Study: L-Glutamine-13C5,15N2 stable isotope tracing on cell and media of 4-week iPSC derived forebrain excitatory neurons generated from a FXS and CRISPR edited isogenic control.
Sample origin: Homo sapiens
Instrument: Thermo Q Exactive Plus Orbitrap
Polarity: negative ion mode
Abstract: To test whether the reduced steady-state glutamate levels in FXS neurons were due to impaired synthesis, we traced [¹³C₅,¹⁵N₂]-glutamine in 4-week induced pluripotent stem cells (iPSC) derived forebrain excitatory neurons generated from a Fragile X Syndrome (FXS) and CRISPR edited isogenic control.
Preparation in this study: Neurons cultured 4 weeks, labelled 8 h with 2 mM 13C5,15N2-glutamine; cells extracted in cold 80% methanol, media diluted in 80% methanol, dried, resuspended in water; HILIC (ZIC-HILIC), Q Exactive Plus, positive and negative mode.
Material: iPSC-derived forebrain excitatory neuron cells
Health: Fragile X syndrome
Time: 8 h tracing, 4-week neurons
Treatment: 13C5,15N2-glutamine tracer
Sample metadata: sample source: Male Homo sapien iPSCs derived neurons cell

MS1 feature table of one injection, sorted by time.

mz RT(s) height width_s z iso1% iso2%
159.030 834 3.2e5 26 - - -
203.057 834 3.1e5 26 - - -
160.062 834 2.8e5 26 - - -
146.054 834 2.7e5 20 - - -
155.035 834 2.7e5 12 - - -
211.073 834 2.6e5 7 - - -
185.046 834 2.6e5 25 - - -
241.084 834 2.6e5 3 - - -
177.041 834 2.5e5 28 - - -
199.073 834 2.4e5 22 - - -
230.105 834 2.4e5 6 - - -
243.100 834 2.3e5 6 - - -
229.084 834 2.3e5 3 - - -
255.100 834 2.2e5 12 - - -
232.084 834 2.1e5 6 - - -
104.024 834 2.1e5 26 - - -
226.073 834 2.1e5 14 - - -
170.046 834 2.1e5 20 - - -
240.089 834 2.0e5 3 - - -
143.035 834 1.9e5 6 - - -
242.105 834 1.9e5 3 - - -
182.046 834 1.9e5 20 - - -
149.054 834 1.9e5 26 - - -
220.084 834 1.8e5 6 - - -
146.046 834 1.7e5 12 - - -
230.068 834 1.7e5 6 - - -
164.057 834 1.7e5 6 - - -
84.019 834 1.6e5 26 - - -
144.019 834 1.6e5 22 - - -
97.003 834 1.5e5 13 - - -
207.088 834 1.5e5 26 - - -
212.057 834 1.5e5 30 - - -
132.039 834 1.5e5 26 - - -
186.067 834 1.4e5 25 - - -
227.105 834 1.4e5 3 - - -
223.073 834 1.4e5 3 - - -
182.056 834 1.4e5 28 - - -
194.056 834 1.4e5 16 - - -
76.987 834 1.3e5 25 - - -
257.116 834 1.3e5 3 - - -
115.014 834 1.3e5 28 - - -
231.089 834 1.3e5 3 - - -
231.100 834 1.3e5 3 - - -
256.084 834 1.3e5 3 - - -
258.100 834 1.2e5 3 - - -
164.065 834 1.2e5 28 - - -
158.054 834 1.2e5 28 - - -
227.068 834 1.2e5 3 - - -
197.057 834 1.2e5 26 - - -
124.014 834 1.2e5 9 - - -
172.070 834 1.2e5 26 - - -
227.093 834 1.1e5 4 - - -
126.019 834 1.1e5 28 - - -
221.068 834 1.1e5 4 - - -
174.030 834 1.1e5 6 - - -
160.070 834 1.1e5 20 - - -
215.068 834 1.1e5 28 - - -
259.095 834 1.1e5 6 - - -
167.045 834 1.1e5 26 - - -
187.073 834 1.0e5 26 - - -
218.104 834 1.0e5 32 - - -
152.082 834 1.0e5 12 - - -
123.044 841 1.3e5 312 - - -
178.073 841 1.1e5 30 - - -
117.020 845 2.7e5 10 - - -
143.035 847 1.2e5 17 - - -
212.075 850 1.2e5 189 - - -
213.186 852 1.2e5 147 - - -
143.035 854 1.2e5 13 - - -
180.957 860 2.6e5 172 - - -
117.055 861 1.1e5 134 - - -
154.086 865 1.3e5 243 - - -
117.020 867 3.2e5 10 - - -
98.035 867 2.6e5 14 - - -
143.035 867 1.2e5 20 - - -
84.027 867 1.1e5 45 - - -
119.035 867 1.0e5 6 - - -
115.075 868 6.1e5 433 - - -
178.073 871 1.3e5 17 - - -
156.942 876 1.2e5 139 - - -
110.035 887 9.7e5 58 - - -
137.035 887 9.2e5 32 - - -
119.024 887 9.0e5 29 - - -
187.062 887 8.7e5 38 - - -
149.046 887 8.7e5 35 - - -
160.051 887 8.4e5 29 - - -
107.043 887 8.1e5 38 - - -
94.003 887 7.9e5 6 - - -
146.035 887 7.9e5 29 - - -
173.046 887 7.8e5 29 - - -
116.024 887 7.5e5 29 - - -
111.019 887 7.4e5 35 - - -
202.073 887 7.3e5 33 - - -
152.046 887 7.0e5 32 - - -
177.077 887 6.9e5 33 - - -
138.066 887 6.4e5 33 - - -
150.030 887 6.1e5 29 - - -
144.056 887 5.9e5 39 - - -
117.020 887 5.9e5 6 - - -
201.078 887 5.6e5 29 - - -
140.045 887 5.4e5 10 - - -
123.019 887 5.4e5 29 - - -
216.089 887 5.3e5 29 - - -
120.019 887 5.3e5 29 - - -
190.073 887 5.3e5 29 - - -
214.073 887 5.2e5 29 - - -
139.050 887 5.2e5 35 - - -
198.078 887 5.1e5 39 - - -
173.082 887 5.1e5 35 - - -
138.030 887 5.1e5 29 - - -
178.061 887 5.0e5 33 - - -
146.071 887 5.0e5 39 - - -
96.008 887 4.9e5 33 - - -
191.057 887 4.8e5 29 - - -
135.055 887 4.7e5 39 - - -
188.057 887 4.7e5 29 - - -
158.046 887 4.7e5 27 - - -
135.030 887 4.6e5 29 - - -
205.073 887 4.5e5 27 - - -
184.062 887 4.3e5 33 - - -
176.046 887 4.3e5 29 - - -
147.030 887 4.1e5 29 - - -
193.072 887 4.0e5 33 - - -
134.071 887 3.9e5 35 - - -
200.057 887 3.9e5 29 - - -
135.019 887 3.8e5 27 - - -
228.089 887 3.7e5 10 1 16 -
177.041 887 3.7e5 27 - - -
151.062 887 3.6e5 27 - - -
132.019 887 3.6e5 27 - - -
118.004 887 3.6e5 7 - - -
203.093 887 3.4e5 27 - - -
96.055 887 3.4e5 35 - - -
199.062 887 3.4e5 29 - - -
183.067 887 3.3e5 29 - - -
135.067 887 3.2e5 33 - - -
76.003 887 3.2e5 6 - - -
159.030 887 3.2e5 29 - - -
162.030 887 3.1e5 27 - - -
108.038 887 3.0e5 33 - - -
158.035 887 2.9e5 33 - - -
143.035 887 2.9e5 6 - - -
164.082 887 2.9e5 33 - - -
185.082 887 2.9e5 69 - - -
172.051 887 2.9e5 17 - - -
203.057 887 2.8e5 32 - - -
176.057 887 2.8e5 29 - - -
104.024 887 2.8e5 6 - - -
225.089 887 2.8e5 10 - - -
217.073 887 2.8e5 27 - - -
212.094 887 2.8e5 29 - - -
156.056 887 2.8e5 29 - - -
196.062 887 2.8e5 33 - - -
219.088 887 2.7e5 17 - - -
241.084 887 2.7e5 9 - - -
226.073 887 2.6e5 9 - - -
162.078 887 2.6e5 38 - - -
133.059 887 2.6e5 33 - - -
190.062 887 2.6e5 10 - - -
185.046 887 2.6e5 29 - - -
169.051 887 2.6e5 29 - - -
243.100 887 2.6e5 9 - - -
246.100 887 2.5e5 4 - - -
165.077 887 2.5e5 39 - - -
232.084 887 2.4e5 27 - - -
211.073 887 2.4e5 27 - - -
213.089 887 2.3e5 39 - - -
142.040 887 2.3e5 39 - - -
176.082 887 2.3e5 29 - - -
115.014 887 2.3e5 17 - - -
126.030 887 2.2e5 33 - - -
229.084 887 2.2e5 9 - - -
189.041 887 2.2e5 10 - - -
155.035 887 2.2e5 33 - - -
182.056 887 2.2e5 16 - - -
153.030 887 2.1e5 33 - - -
123.030 887 2.1e5 29 - - -
170.046 887 2.1e5 27 - - -
192.077 887 2.1e5 29 - - -
94.040 887 2.1e5 29 - - -
239.105 887 2.1e5 7 - - -
97.003 887 2.1e5 16 - - -
119.035 887 1.9e5 9 - - -
230.068 887 1.9e5 10 - - -
242.105 887 1.9e5 9 - - -
206.068 887 1.9e5 17 - - -
220.084 887 1.9e5 9 - - -
144.019 887 1.8e5 10 - - -
146.046 887 1.8e5 27 - - -
212.057 887 1.8e5 29 - - -
237.089 887 1.8e5 10 - - -
178.073 887 1.8e5 27 - - -
117.045 887 1.8e5 38 - - -
207.088 887 1.7e5 33 - - -
121.003 887 1.7e5 4 - - -
180.041 887 1.7e5 10 - - -
271.095 887 1.7e5 6 - - -
182.047 887 1.7e5 29 - - -
139.014 887 1.6e5 6 - - -
186.067 887 1.6e5 27 - - -
